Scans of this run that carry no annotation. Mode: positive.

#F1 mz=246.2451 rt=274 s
246.245 999
228.234 155
106.087 123
88.077 47

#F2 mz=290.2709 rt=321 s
290.273 463
243.254 127
242.251 999
101.954 55
88.076 196

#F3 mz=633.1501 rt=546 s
633.150 999
431.088 22
373.103 34
372.104 18
361.028 31
360.035 20
359.066 34
359.032 17
358.070 42
357.071 166
356.070 78
355.069 101
303.023 17
302.067 28
301.063 76
300.064 60
299.062 57
288.007 19
287.010 36
286.003 15
285.009 40
283.046 17
281.055 19
227.042 31
225.057 57
224.066 42
223.065 86
167.056 16

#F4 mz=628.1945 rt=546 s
429.089 76
373.096 62
372.106 62
371.103 229
361.028 60
360.032 80
359.030 253
357.072 206
356.072 299
355.071 999
341.018 48
303.020 46
301.063 101
300.065 135
299.063 494
297.083 56
287.009 54
286.013 101
285.011 363
282.056 47
281.055 107
267.000 96
225.044 190
224.065 138
223.065 555
167.057 69
149.047 71
73.049 57

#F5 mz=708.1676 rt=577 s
708.168 999
430.079 28
374.109 30
361.025 37
359.070 22
359.031 30
358.067 47
357.074 98
356.077 67
355.072 36
301.061 52
300.063 47
299.065 46
288.009 27
287.004 24
286.013 25
285.012 47
225.064 54
224.065 45
223.066 60

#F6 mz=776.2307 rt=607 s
446.122 43
445.120 73
430.089 97
429.087 159
415.037 69
373.087 93
372.104 100
371.103 293
361.031 75
360.030 152
359.030 377
357.071 215
356.071 312
355.071 999
341.022 88
301.061 70
300.064 117
299.064 446
297.084 73
285.012 205
281.054 103
239.096 48
225.045 116
224.064 59
223.065 328
167.059 83
149.047 68
73.048 46

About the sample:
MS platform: impact
Run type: blank
Method: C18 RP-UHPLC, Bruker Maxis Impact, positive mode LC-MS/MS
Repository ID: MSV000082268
